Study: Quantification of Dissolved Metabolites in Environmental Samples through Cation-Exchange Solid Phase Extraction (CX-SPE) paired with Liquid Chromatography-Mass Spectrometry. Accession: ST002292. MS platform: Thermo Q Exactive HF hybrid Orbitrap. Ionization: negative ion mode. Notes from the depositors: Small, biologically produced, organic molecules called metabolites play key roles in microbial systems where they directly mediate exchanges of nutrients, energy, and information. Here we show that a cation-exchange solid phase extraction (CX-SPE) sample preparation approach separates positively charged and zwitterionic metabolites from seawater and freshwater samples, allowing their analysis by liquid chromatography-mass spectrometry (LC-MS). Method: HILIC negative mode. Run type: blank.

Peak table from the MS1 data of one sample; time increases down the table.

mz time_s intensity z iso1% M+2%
227.153 732 4.9e4 - - -
94.004 732 4.7e4 - - -
77.968 733 2.6e5 - - -
322.887 733 1.1e5 - - -
61.027 733 5.4e4 - - -
139.031 733 3.6e4 - - -
184.019 733 3.5e4 - - -
61.017 734 9.5e4 - - -
199.018 736 9.3e4 - - -
176.929 736 4.3e4 - - -
146.965 737 2.0e5 - - -
123.901 737 1.8e5 - - -
114.935 737 1.3e5 - - -
125.899 737 8.0e4 - - -
110.984 737 3.6e4 - - -
181.014 738 1.1e5 - - -
159.030 738 5.9e4 - - -
78.958 738 4.4e4 - - -
230.105 742 3.9e4 - - -
170.028 743 3.9e4 - - -
93.020 744 3.8e4 - - -
202.073 745 9.7e4 - - -
243.100 745 5.6e4 - - -
196.062 745 5.4e4 - - -
61.027 745 5.4e4 - - -
156.056 745 4.8e4 - - -
142.040 745 4.7e4 - - -
113.023 745 4.2e4 - - -
188.057 745 4.1e4 - - -
169.051 745 4.1e4 - - -
122.024 745 3.9e4 - - -
237.090 745 3.9e4 - - -
61.002 746 1.9e5 - - -
189.040 746 5.6e4 - - -
114.935 747 1.1e5 - - -
141.000 748 1.3e5 - - -
159.011 748 3.6e4 - - -
166.014 750 7.1e4 - - -
118.951 751 4.2e4 - - -
227.149 751 4.2e4 - - -
82.960 751 3.9e4 - - -
117.045 752 3.6e4 - - -
122.071 753 4.2e4 - - -
212.019 754 6.2e4 - - -
108.019 754 1.4e5 - - -
177.040 754 9.2e4 - - -
162.078 754 4.5e4 - - -
481.096 757 9.4e4 - - -
374.128 757 6.0e4 - - -
227.152 757 4.1e4 - - -
154.087 757 3.8e4 - - -
257.240 757 3.6e4 - - -
399.155 758 5.2e4 - - -
61.001 759 1.7e5 - - -
391.124 759 1.3e5 - - -
61.027 759 6.3e4 - - -
135.030 760 5.2e4 - - -
205.073 760 4.9e4 - - -
76.987 760 4.1e4 - - -
211.074 760 3.6e4 - - -
162.030 760 3.6e4 - - -
103.003 761 1.0e5 - - -
114.935 761 1.0e5 - - -
397.114 761 9.7e4 - - -
129.018 761 6.0e4 - - -
503.078 761 5.7e4 - - -
76.003 761 5.6e4 - - -
107.037 761 5.0e4 - - -
587.060 761 4.5e4 - - -
351.143 761 4.4e4 - - -
80.974 761 4.2e4 - - -
158.035 761 4.1e4 - - -
237.090 761 3.9e4 - - -
199.073 761 3.6e4 - - -
388.123 762 4.8e4 - - -
122.047 763 2.7e5 - - -
167.053 763 3.8e4 - - -
122.035 764 2.0e5 - - -
102.027 765 1.2e5 - - -
212.132 765 6.7e4 - - -
92.032 765 4.8e4 - - -
94.996 765 4.2e4 - - -
180.077 765 4.2e4 - - -
170.009 766 6.6e4 - - -
120.037 767 1.4e5 - - -
123.048 767 8.4e4 - - -
143.026 767 4.6e4 - - -
192.998 768 8.1e4 - - -
227.147 768 4.3e4 - - -
233.155 768 3.5e4 - - -
232.991 769 5.5e4 - - -
164.035 769 3.9e4 - - -
61.027 770 5.0e4 - - -
298.963 770 3.8e4 - - -
506.832 771 3.7e4 - - -
154.061 771 3.6e4 - - -
175.024 772 9.8e4 - - -
94.040 774 4.0e4 - - -
227.151 775 4.2e4 - - -
61.017 778 6.6e4 - - -
182.009 779 6.9e4 - - -
174.078 779 5.5e4 - - -
196.063 779 5.1e4 - - -
158.035 779 4.2e4 - - -
351.042 779 4.0e4 - - -
155.035 779 3.9e4 - - -
241.084 779 3.7e4 - - -
138.019 780 9.5e4 - - -
145.013 780 6.9e4 - - -
110.043 780 6.8e4 - - -
61.027 780 4.9e4 - - -
178.062 780 4.5e4 - - -
406.869 780 4.0e4 - - -
200.057 780 4.0e4 - - -
134.071 781 8.1e4 - - -
212.016 781 5.6e4 - - -
76.987 781 3.9e4 - - -
243.100 781 3.7e4 - - -
99.008 781 3.6e4 - - -
216.922 782 4.6e4 - - -
256.915 783 5.4e4 - - -
118.941 784 6.9e4 - - -
84.027 784 5.0e4 - - -
204.089 784 4.7e4 - - -
104.024 784 4.7e4 - - -
79.029 784 4.2e4 - - -
191.019 784 3.8e4 - - -
107.037 787 5.0e4 - - -
84.990 787 4.2e4 - - -
78.973 788 3.8e4 - - -
122.035 789 2.2e5 - - -
114.935 789 9.8e4 - - -
199.073 789 4.3e4 - - -
139.006 790 1.5e5 - - -
114.935 792 1.0e5 - - -
222.915 792 3.5e4 - - -
96.987 794 4.0e4 - - -
137.940 795 2.4e5 - - -
144.975 795 1.9e5 - - -
122.035 796 2.3e5 - - -
66.009 796 1.7e5 - - -
138.066 796 1.5e5 - - -
94.004 796 5.6e4 - - -
132.020 796 3.8e4 - - -
115.029 797 3.9e4 - - -
212.019 798 6.1e4 - - -
93.017 799 4.2e4 - - -
61.017 801 6.8e4 - - -
115.003 802 1.8e5 - - -
163.024 802 1.3e5 - - -
61.003 802 7.1e4 - - -
61.027 802 5.4e4 - - -
215.010 803 3.8e4 - - -
121.029 804 2.6e5 - - -
78.918 804 6.7e4 - - -
118.951 805 5.5e4 - - -
166.022 806 8.7e4 - - -
199.073 806 3.6e4 - - -
334.897 807 2.5e5 - - -
166.957 807 2.0e5 - - -
141.000 807 1.3e5 - - -
377.984 807 8.5e4 - - -
313.931 807 3.6e4 - - -
140.071 807 3.6e4 - - -
483.948 807 3.5e4 - - -
400.868 808 1.8e5 - - -
310.878 808 9.5e4 - - -
181.014 808 8.2e4 - - -
227.144 808 3.7e4 - - -
74.961 809 4.4e4 - - -
428.851 809 4.2e4 - - -
107.986 811 4.7e4 - - -
235.122 812 4.4e4 - - -
101.980 812 5.4e4 - - -
193.035 812 3.7e4 - - -
200.057 812 3.6e4 - - -
65.997 813 1.3e5 - - -
69.008 813 6.6e4 - - -
255.100 813 3.9e4 - - -
92.927 813 3.8e4 - - -
196.062 813 3.7e4 - - -
347.886 814 5.1e4 - - -
212.017 814 5.1e4 - - -
94.924 814 3.7e4 - - -
114.935 815 9.8e4 - - -
61.002 816 1.3e5 - - -
180.926 816 5.9e4 - - -
61.986 816 3.5e4 - - -
417.976 818 5.2e4 - - -
268.925 819 1.1e5 - - -
440.861 819 7.9e4 - - -
152.985 820 1.1e5 - - -
286.891 820 5.0e4 - - -
456.835 820 4.4e4 - - -
160.949 820 4.0e4 - - -
416.843 822 6.2e4 - - -
506.833 822 5.6e4 - - -
352.863 822 3.7e4 - - -
298.914 822 3.6e4 - - -
61.998 823 7.3e4 - - -
61.017 823 6.3e4 - - -
246.898 823 5.5e4 - - -
212.019 823 5.3e4 - - -
226.994 823 5.3e4 - - -
360.889 823 4.1e4 - - -
98.966 823 3.6e4 - - -
262.908 823 3.6e4 - - -
99.044 824 3.6e4 - - -
114.935 825 8.6e4 - - -
215.002 825 5.8e4 - - -
214.080 826 2.1e5 1 10 -
244.906 826 1.2e5 - - -
125.899 827 7.7e4 - - -
139.937 827 4.4e4 - - -
204.913 828 1.2e5 - - -
123.901 831 1.7e5 - - -
114.935 831 9.9e4 - - -
101.023 831 8.4e4 - - -
281.052 831 6.8e4 - - -
350.870 832 7.5e4 - - -
155.988 832 4.4e4 - - -
99.988 834 1.0e5 - - -
141.000 834 1.0e5 - - -
79.029 834 3.8e4 - - -
138.977 835 6.6e4 - - -
194.906 836 2.4e5 - - -
66.009 836 2.2e5 - - -
179.057 836 5.3e4 - - -
153.030 836 5.2e4 - - -
76.003 836 4.9e4 - - -
155.045 836 4.5e4 - - -
137.046 836 4.5e4 - - -
94.040 836 4.3e4 - - -
115.014 836 4.1e4 - - -
199.073 836 3.9e4 - - -
141.030 836 3.9e4 - - -
218.068 836 3.7e4 - - -
115.050 836 3.5e4 - - -
114.935 837 1.0e5 - - -
93.017 837 3.7e4 - - -
141.000 838 1.1e5 - - -
197.999 838 4.1e4 - - -
138.940 838 3.9e4 - - -
180.077 839 4.2e4 - - -
119.024 840 9.9e4 - - -
212.131 840 5.6e4 - - -
216.089 843 8.2e4 - - -
125.899 843 7.2e4 - - -
116.034 843 4.5e4 - - -
122.035 844 2.3e5 - - -
97.040 844 1.4e5 - - -
115.075 844 1.4e5 - - -
255.100 844 3.6e4 - - -
107.024 845 1.7e5 - - -
132.019 845 4.4e4 - - -
204.089 845 4.4e4 - - -
109.941 846 5.6e4 - - -
222.915 846 3.9e4 - - -
169.051 846 3.8e4 - - -
76.003 847 4.0e4 - - -
170.047 849 3.8e4 - - -
127.896 849 3.6e4 - - -
61.027 850 4.9e4 - - -
114.935 852 1.3e5 - - -
178.933 852 4.8e4 - - -
78.958 852 3.6e4 - - -
118.998 853 1.7e5 - - -
237.089 853 5.0e4 - - -
155.035 853 3.7e4 - - -
90.009 854 1.9e5 - - -
139.006 854 9.9e4 - - -
158.046 854 6.1e4 - - -
428.851 854 3.7e4 - - -
199.062 854 3.6e4 - - -
104.024 855 5.3e4 - - -
135.030 855 4.9e4 - - -
115.014 855 4.2e4 - - -
108.044 855 3.6e4 - - -
141.000 856 1.2e5 - - -
61.010 856 3.5e4 - - -
212.134 857 5.6e4 - - -
136.942 858 1.5e5 - - -
100.490 858 1.1e5 - - -
140.071 858 3.8e4 - - -
156.991 859 5.0e4 - - -
227.143 859 4.5e4 - - -
381.204 859 3.7e4 - - -
328.933 860 1.3e5 - - -
110.939 860 8.5e4 - - -
142.040 860 3.9e4 - - -
76.987 861 6.7e4 - - -
95.013 861 5.6e4 - - -
117.045 861 4.3e4 - - -
137.046 861 3.9e4 - - -
211.073 861 3.8e4 - - -
158.975 861 3.5e4 - - -
79.956 862 1.2e5 - - -
368.925 862 9.7e4 - - -
171.983 862 8.9e4 - - -
374.952 862 7.0e4 - - -
61.027 862 6.0e4 - - -
76.003 862 5.0e4 - - -
170.027 862 3.6e4 - - -
149.008 863 2.2e5 - - -
262.961 863 1.8e5 - - -
141.000 863 1.2e5 - - -
364.901 863 5.3e4 - - -
157.984 863 4.9e4 - - -
100.490 864 1.6e5 - - -
434.897 864 6.9e4 - - -
205.073 864 5.0e4 - - -
203.985 866 3.7e4 - - -
156.996 867 6.5e4 - - -
125.899 868 7.5e4 - - -
118.941 869 2.0e5 - - -
122.035 872 2.1e5 - - -
107.986 874 7.9e4 - - -
116.959 874 7.0e4 - - -
212.131 874 5.1e4 - - -
215.010 874 4.3e4 - - -
185.046 874 4.1e4 - - -
348.870 874 4.1e4 - - -
217.072 874 4.0e4 - - -
204.497 875 1.7e5 - - -
61.027 875 5.5e4 - - -
115.075 875 1.3e5 - - -
216.934 875 8.2e4 - - -
320.896 875 5.2e4 - - -
416.843 875 3.8e4 - - -
96.969 877 1.2e5 - - -
150.962 877 8.4e4 - - -
84.990 878 3.6e4 - - -
90.991 878 5.6e4 - - -
322.899 878 4.0e4 - - -
171.102 878 3.5e4 - - -
210.972 879 2.5e5 - - -
110.969 879 1.0e5 - - -
256.927 879 8.4e4 - - -
209.976 879 5.9e4 - - -
287.954 880 8.9e4 - - -
200.965 880 4.2e4 - - -
229.084 880 3.8e4 - - -
289.950 881 3.9e4 - - -
252.902 881 3.9e4 - - -
121.040 882 1.4e5 - - -
119.024 882 1.1e5 - - -
196.062 882 7.8e4 - - -
200.094 882 7.7e4 - - -
330.871 882 7.7e4 - - -
158.035 882 6.1e4 - - -
176.057 882 4.6e4 - - -
155.036 882 3.9e4 - - -
182.047 882 3.7e4 - - -
219.088 882 3.5e4 - - -
264.899 883 1.5e5 - - -
204.998 883 4.0e4 - - -
366.928 883 3.6e4 - - -
186.987 883 3.6e4 - - -
292.894 883 3.5e4 - - -
61.027 884 6.0e4 - - -
181.328 884 5.4e4 - - -
340.931 884 4.8e4 - - -
406.831 884 4.4e4 - - -
239.140 884 4.0e4 - - -
262.954 885 1.3e5 - - -
219.175 886 7.0e4 - - -
212.018 886 6.4e4 - - -
370.864 886 5.0e4 - - -
226.074 886 4.1e4 - - -
110.071 886 3.9e4 - - -
115.050 887 3.5e4 - - -
122.035 888 2.7e5 - - -
156.056 888 7.4e4 - - -
240.881 888 4.2e4 - - -
79.029 888 3.8e4 - - -
544.737 888 3.6e4 - - -
260.874 889 2.2e5 - - -
270.939 890 1.9e5 - - -
348.917 890 4.6e4 - - -
243.088 891 7.7e4 - - -
598.740 891 7.1e4 - - -
269.943 891 5.0e4 - - -
180.981 891 4.3e4 - - -
140.966 892 1.9e5 - - -
141.000 892 1.1e5 - - -
210.992 892 1.0e5 - - -
218.944 892 8.2e4 - - -
61.036 892 7.6e4 - - -
140.974 892 4.7e4 - - -
227.145 892 4.3e4 - - -
226.003 892 3.7e4 - - -
308.048 893 1.2e5 - - -
95.951 893 1.1e5 - - -
227.148 893 6.7e4 - - -
81.952 893 4.4e4 - - -
96.712 893 4.3e4 - - -
374.900 893 3.9e4 - - -
139.969 893 3.7e4 - - -
358.841 894 1.4e5 - - -
492.880 894 7.5e4 - - -
